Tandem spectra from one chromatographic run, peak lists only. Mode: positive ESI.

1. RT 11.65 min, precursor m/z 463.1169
strong (>30%): 207.031 223.062 225.041 281.050 299.061 300.063
medium (5-30%): 149.044 167.052 193.017 208.030 209.107 211.024 224.065 226.041 265.017 267.001 282.053 283.024 283.052 285.011 301.062 355.075 356.067
weak (<5%): 181.072 209.009 227.036 286.002 418.189

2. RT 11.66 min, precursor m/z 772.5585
strong (>30%): 157.120
medium (5-30%): 99.077 101.094 115.072 117.088 133.085 136.061 158.122 168.103 173.118 175.132 197.128 215.162 233.172 273.203 313.198 331.214 339.247 353.256 367.273 474.316 505.336 679.453 770.183 770.468
weak (<5%): 285.178 297.097 467.302

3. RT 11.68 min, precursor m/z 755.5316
strong (>30%): 115.075 157.120 751.520 752.528
medium (5-30%): 99.078 117.087 124.081 133.081 168.105 197.147 207.032 215.162 275.201 291.211 310.227 321.244 331.204 335.221 351.209 389.254 459.279 621.421 647.445 719.389 752.993 753.378 753.521 754.000

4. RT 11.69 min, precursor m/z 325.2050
strong (>30%): 103.130 119.082 123.078 124.119 137.099 145.100 151.070 151.104 151.153 175.094 177.039 179.139 233.121 236.146 245.025 265.230 266.241 269.204 269.234 271.226 277.199 278.188 280.157 283.202 289.110 305.259 320.833 323.250

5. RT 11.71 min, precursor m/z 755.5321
strong (>30%): 115.072 117.090 157.120 752.516 753.520
medium (5-30%): 97.063 99.079 146.091 158.126 175.129 197.077 215.162 233.165 251.188 307.265 325.278 335.226 351.247 387.236 424.228 447.300 580.233 647.454 679.467 737.502 751.516 752.989 753.360

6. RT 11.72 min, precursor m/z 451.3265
strong (>30%): 95.085 129.102 240.163 249.153 302.140 315.237 333.235 334.245 390.192 433.332 449.348
medium (5-30%): 107.083 149.090 150.058 152.088 155.079 163.143 167.049 167.103 244.154 247.248 286.245 361.214 405.233 413.215 433.251 448.277 449.310

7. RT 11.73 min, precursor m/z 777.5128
strong (>30%): 157.119 254.963 256.976 775.005 775.507

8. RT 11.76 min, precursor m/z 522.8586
strong (>30%): 117.089 175.131 177.106 197.075 233.172 291.211 313.194 327.200 331.210 389.250 429.283 487.332 509.403 520.342 521.347
medium (5-30%): 115.068 136.062 221.139 255.160 315.187 349.263 371.241 419.293 447.297 503.318 505.336 519.844 520.822

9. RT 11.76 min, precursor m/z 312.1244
strong (>30%): 167.057 185.069 213.064 266.128
medium (5-30%): 168.062 186.072 195.054 196.062 248.115 264.170 267.129
weak (<5%): 140.048 161.098 176.082 177.118 179.081 181.079 194.070 214.067 222.103 249.122 265.112 267.240 268.138 309.334 310.171 310.329 310.350

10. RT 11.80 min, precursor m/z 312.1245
strong (>30%): 167.059 185.067 213.062 266.126
medium (5-30%): 95.083 140.046 168.065 179.081 186.077 189.160 195.054 214.070 248.114 264.166 266.094 267.134 268.152 310.208
weak (<5%): 108.078 115.110 142.992 148.105 150.090 151.109 187.077 206.031 226.088 310.322

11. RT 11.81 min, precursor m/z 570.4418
strong (>30%): 133.083 177.110
medium (5-30%): 98.059 102.068 111.115 115.076 127.144 134.083 149.131 183.219 185.192 221.137 227.236 261.088 267.038 271.264 277.212 279.235 283.175 284.178 297.245 327.204 333.284 371.229 372.230 553.426 554.429 567.313

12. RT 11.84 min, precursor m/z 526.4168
strong (>30%): 133.083 177.110 327.199
medium (5-30%): 99.113 107.051 111.111 113.131 115.074 117.089 127.148 134.091 163.142 169.053 195.121 221.134 271.266 283.170 287.123 315.284 328.201 372.252 389.256 465.381 469.291 509.408 510.414 524.352 524.848

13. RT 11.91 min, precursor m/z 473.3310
strong (>30%): 197.078 470.308 471.320
medium (5-30%): 131.057 132.082 159.122 171.089 183.062 236.120 253.158 261.108 275.145 279.195 283.176 287.202 305.220 315.151 342.312 358.216 381.298 383.218 420.905 427.312 456.404 456.443 457.419 470.355 470.434

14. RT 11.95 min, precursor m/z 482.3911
strong (>30%): 133.084 177.110 283.174
medium (5-30%): 97.099 102.127 123.118 129.066 134.089 158.060 178.114 183.211 195.120 196.073 221.132 239.145 253.135 271.263 277.159 284.177 295.144 315.291 320.217 434.206 435.188 437.306 465.378 466.377 480.269

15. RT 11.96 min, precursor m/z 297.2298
strong (>30%): 121.097 178.168 226.048 228.133 248.985 249.136 251.157 254.289 281.046 282.051 295.215
medium (5-30%): 113.060 123.116 135.038 150.135 156.091 187.098 193.133 200.938 206.241 241.085 245.059 250.157 253.190 253.215 283.058 284.029 285.036

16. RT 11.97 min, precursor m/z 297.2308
strong (>30%): 121.068 159.110 228.135 248.988 250.157 252.121 295.218
medium (5-30%): 109.099 125.071 135.116 144.079 145.059 176.156 193.088 194.097 194.142 195.064 195.085 207.125 224.123 227.145 238.107 251.150 269.088 269.172 281.052 281.300 285.023

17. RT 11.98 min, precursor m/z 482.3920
strong (>30%): 133.083 177.113 283.172
medium (5-30%): 124.084 134.088 151.096 163.043 183.016 183.206 195.118 224.069 225.046 227.156 229.049 239.145 240.092 254.242 271.264 284.045 307.148 310.244 311.161 419.319 435.308 465.374 466.374 479.349 480.300

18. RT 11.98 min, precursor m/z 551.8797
strong (>30%): 223.063 233.172 299.060 355.068
medium (5-30%): 117.090 175.131 176.134 225.039 226.041 234.178 255.153 267.000 281.048 285.006 313.200 331.211 353.258 356.072 371.102 371.236 389.255 429.283 447.289 487.318 505.322 533.442 534.442 549.366

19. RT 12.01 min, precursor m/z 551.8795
strong (>30%): 117.089 223.059 355.068 356.068
medium (5-30%): 175.131 207.027 224.062 225.041 233.173 255.230 267.002 281.049 285.011 291.219 297.086 299.059 313.192 331.214 339.238 371.100 372.105 389.247 390.248 447.297 505.330 533.447 549.369 550.314

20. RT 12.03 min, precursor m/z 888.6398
strong (>30%): 157.120 215.162
medium (5-30%): 99.078 115.073 117.089 158.125 175.133 216.166 233.173 273.201
weak (<5%): 97.063 116.079 157.187 159.136 173.111 208.117 291.220 309.215 331.248 389.282 425.322 577.522 591.491 679.462 795.532 871.634 886.691 886.946

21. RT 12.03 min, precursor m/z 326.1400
strong (>30%): 167.058 185.069 212.079 213.062 280.142
medium (5-30%): 140.046 168.061 186.071 194.070 195.053 262.131 281.144
weak (<5%): 136.062 138.101 149.071 149.132 165.058 181.070 196.056 200.100 214.074 224.078 235.078 263.121 282.153 311.314 324.268 324.339

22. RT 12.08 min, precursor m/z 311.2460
strong (>30%): 97.065 107.085 108.089 248.088 251.082 264.160 266.142 268.153 280.123 281.126 282.147 294.140 309.150 309.231 309.323
medium (5-30%): 114.097 123.108 135.120 148.111 158.060 163.079 182.093 185.072 263.130 292.032 292.200 295.129 297.223

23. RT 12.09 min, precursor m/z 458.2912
strong (>30%): 106.087 125.088 136.061 136.073 184.064 203.093 207.172 240.081 240.853 253.259 280.207 294.224 296.214 327.062 354.251 366.334 368.289 399.283 412.303 429.176 437.781 438.348 441.307 447.298 455.309 455.351 456.267 456.318

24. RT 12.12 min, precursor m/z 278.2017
strong (>30%): 151.061 166.084
medium (5-30%): 149.021 150.055
weak (<5%): 95.083 107.074 109.100 114.089 117.062 119.084 121.099 122.094 131.081 132.042 134.056 147.117 152.058 153.123 167.085 167.140 170.151 180.103 230.099 231.071 234.112 235.135 276.059 276.177

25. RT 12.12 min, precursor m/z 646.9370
strong (>30%): 133.083 191.123
medium (5-30%): 117.092 134.086 147.096 147.117 165.100 168.115 192.134 194.126 233.172 244.163 277.225 278.220 293.212 295.230 311.249 347.213 351.057 395.269 573.454 575.460 593.323 595.325 621.418 643.351 644.370 645.390

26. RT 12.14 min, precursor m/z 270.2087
strong (>30%): 168.100 225.157
medium (5-30%): 98.057 140.104 147.079 155.083 167.113 197.127 207.151 208.151 226.152 229.159
weak (<5%): 96.078 145.104 159.113 167.061 169.103 171.115 175.106 179.113 179.233 180.125 183.118 189.115 194.144 224.126 231.156 268.262

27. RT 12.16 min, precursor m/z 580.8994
strong (>30%): 117.089 175.132 233.174 579.341
medium (5-30%): 115.071 133.082 176.136 177.089 186.118 215.140 216.149 234.179 291.220 299.303 313.197 331.205 354.273 371.233 389.254 390.255 447.290 448.286 487.320 505.343 545.363 577.408 577.693 578.426

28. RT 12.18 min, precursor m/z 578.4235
strong (>30%): 117.089 175.132 177.087 233.172 575.414 576.417
medium (5-30%): 115.073 147.117 157.104 207.098 215.142 223.128 251.190 253.140 255.151 291.224 295.187 313.196 325.200 331.205 339.233 353.254 371.237 389.246 413.286 429.292 487.312 563.385

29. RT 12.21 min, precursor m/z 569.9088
strong (>30%): 117.089 175.129
medium (5-30%): 115.077 118.087 119.095 233.175 271.259 283.279 285.048 315.282 339.240 341.254 353.255 372.270 389.247 429.281 447.292 487.321 533.447 534.447 537.329 538.322 539.357 552.267 567.200 567.363 568.212 568.312

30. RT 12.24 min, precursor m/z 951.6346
strong (>30%): 157.121 158.124 215.162 947.711 948.716
medium (5-30%): 115.072 888.554 949.602 949.719

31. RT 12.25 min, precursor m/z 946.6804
strong (>30%): 157.120
medium (5-30%): 99.079 115.072 117.087 158.122 175.131 215.161 233.172 273.202 887.543
weak (<5%): 159.134 161.116 168.109 217.181 231.158 251.184 291.209 309.187 309.228 331.242 447.340 803.498 821.509 911.726 929.673 942.607 943.797 944.968

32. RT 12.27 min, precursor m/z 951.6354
strong (>30%): 157.121 215.164 216.163 947.708 948.713 949.726

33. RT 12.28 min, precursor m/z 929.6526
strong (>30%): 157.119
medium (5-30%): 99.077 115.074 117.088 158.126 159.136 175.127 215.154 233.175 409.270 887.559 888.559 925.781 926.788 927.600 927.759
weak (<5%): 118.088 124.079 157.207 219.130 273.186 380.244 505.339 577.508 889.546 895.714 897.775 928.104

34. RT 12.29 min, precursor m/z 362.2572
strong (>30%): 108.042
medium (5-30%): 109.046 344.264 360.364
weak (<5%): 107.050 108.064 126.057 133.098 134.104 139.109 142.072 147.113 163.147 170.984 173.129 207.212 224.164 229.161 230.105 241.110 260.109 260.160 274.173 276.109 304.152 329.249 348.319 360.221

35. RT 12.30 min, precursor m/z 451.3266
strong (>30%): 141.086 333.241
medium (5-30%): 118.084 158.055 205.123 229.048 317.235 334.243 335.256 336.253 388.285 449.261 449.302
weak (<5%): 112.075 125.067 126.122 137.064 162.133 178.114 188.155 227.032 231.018 255.090 255.214 282.103 389.336 405.285 435.183

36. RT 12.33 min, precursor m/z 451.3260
strong (>30%): 333.239
medium (5-30%): 139.071 141.087 294.215 333.299 334.242 335.255 449.335
weak (<5%): 112.069 118.085 137.014 141.065 151.081 162.137 169.095 195.114 200.119 315.227 315.323 332.890 347.268 349.227 360.235 361.263 383.260 393.198 414.881 433.112

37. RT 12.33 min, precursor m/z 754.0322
strong (>30%): 115.109 173.151
medium (5-30%): 117.088 146.092 153.100 168.107 174.156 175.135 177.111 185.133 214.156 215.145 221.132 231.192 233.174 277.213 289.228 313.192 349.168 353.258 369.263 371.248 389.249 429.272 750.555 751.326 751.493 752.530

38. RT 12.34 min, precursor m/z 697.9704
strong (>30%): 133.085 177.111 235.154 277.218
medium (5-30%): 175.131 178.113 179.143 187.113 223.061 233.173 257.140 275.202 279.224 293.203 295.226 317.216 333.194 335.218 353.263 355.064 359.024 371.102 627.430 663.396 664.424 665.416 679.461 696.467

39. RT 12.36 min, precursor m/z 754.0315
strong (>30%): 115.108 173.150 214.155 231.189 277.217
medium (5-30%): 133.081 146.091 174.152 177.112 185.134 186.127 195.106 232.196 233.175 243.174 272.189 278.217 289.228 291.214 313.198 429.274 723.519 751.330 751.472 751.528 751.998 752.488 752.525

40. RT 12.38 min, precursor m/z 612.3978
strong (>30%): 117.090 175.133 239.090 355.066 356.073 594.339 609.462
medium (5-30%): 115.075 133.088 155.107 157.100 176.129 177.117 221.092 223.132 234.176 277.212 285.003 299.074 357.068 371.233 389.249 445.136 447.307 463.299 563.375 609.385 609.515

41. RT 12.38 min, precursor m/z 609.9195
strong (>30%): 117.088 175.130 233.174 355.071
medium (5-30%): 115.073 133.084 177.114 221.082 234.178 277.219 281.057 291.213 299.069 313.195 339.245 356.065 359.027 389.252 415.024 429.282 447.296 545.361 545.457 563.375 593.338 607.369 607.400 607.439

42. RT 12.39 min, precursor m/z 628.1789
strong (>30%): 223.062 281.049 299.059 355.068
medium (5-30%): 133.082 149.040 167.052 197.078 207.029 224.062 225.048 266.997 277.213 285.008 286.006 297.087 300.061 301.056 341.020 356.073 357.070 359.032 361.025 371.097 372.095 373.098 429.088 626.072

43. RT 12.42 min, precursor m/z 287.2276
strong (>30%): 109.097 121.063 161.095 163.110 165.125 203.140 225.156
medium (5-30%): 98.060 105.068 121.099 123.079 133.099 135.080 135.114 147.075 166.133 173.131 177.124 179.138 186.130 199.145 203.177 213.163 215.177 227.175 231.174 269.225 285.221

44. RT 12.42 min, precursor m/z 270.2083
strong (>30%): 168.099 225.158
medium (5-30%): 126.088 140.104 167.117 169.102 207.148 224.129 226.159 227.144
weak (<5%): 98.055 112.074 122.099 127.092 144.089 146.065 156.090 157.098 169.084 170.105 179.111 196.096 196.170 200.129 215.188 230.133 232.132 268.097

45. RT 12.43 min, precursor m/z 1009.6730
strong (>30%): 157.119 158.121 215.162 1005.753 1006.749 1007.751
medium (5-30%): 116.077 234.011 331.241 796.544

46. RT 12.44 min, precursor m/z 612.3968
strong (>30%): 117.087 175.130 233.172 313.197 355.068
medium (5-30%): 115.074 176.132 186.121 234.173 291.221 299.063 331.203 341.020 357.061 371.100 372.237 390.254 429.276 447.288 487.328 505.327 563.382

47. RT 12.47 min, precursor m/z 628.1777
strong (>30%): 223.062 285.009 299.059 355.067
medium (5-30%): 149.043 167.051 207.030 224.061 225.040 266.996 267.996 281.049 286.006 300.061 341.015 356.068 357.070 359.027 360.026 361.021 371.098
weak (<5%): 226.039 282.051 301.053 342.019 372.102 373.082 429.090

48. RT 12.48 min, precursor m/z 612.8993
strong (>30%): 117.088 175.130 177.112 233.172 291.211 313.194 355.072 389.247 487.324 611.395
medium (5-30%): 157.122 186.122 266.997 285.004 331.205 341.020 356.077 371.098 429.074 447.284 448.308 487.364 505.322 505.353 563.370 564.377 611.266

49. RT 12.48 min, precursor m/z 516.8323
strong (>30%): 157.120 495.316 495.816 514.401
medium (5-30%): 158.124 261.121 295.180 429.290 469.312

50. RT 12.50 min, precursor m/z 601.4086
strong (>30%): 101.059 175.131 233.171 599.378
medium (5-30%): 117.089 146.112 151.111 176.137 196.143 238.147 256.157 293.208 297.860 319.237 333.239 355.216 371.240 389.255 447.287 468.312 487.319 505.339 563.362 564.398 599.151

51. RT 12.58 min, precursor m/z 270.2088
strong (>30%): 225.158
medium (5-30%): 98.062 140.105 141.109 167.118 168.101 169.099 207.147 226.147 227.145
weak (<5%): 98.029 112.069 121.085 126.089 135.074 138.096 139.089 142.072 150.089 155.064 164.121 165.149 169.082 175.110 179.117 182.117 208.125 233.229

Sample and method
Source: Pseudoalteromonas sp. with Staphylococcus aureus
Acquired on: maXis
Study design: Six Pseudoalteromonas strains from octocorals were genome-sequenced and mined for biosynthetic gene clusters. Crude extracts from monocultures and from antimicrobial interactions with pathogens (S. aureus, E. coli, C. albicans, A. fumigatus) were analysed by LC-MS/MS molecular networking.
Sample: treatment: co-culture with Staphylococcus aureus; extract: ethyl acetate; strain: CO325X; medium: M1 agar
Project: Pseudoalteromonas sp. genome mining.
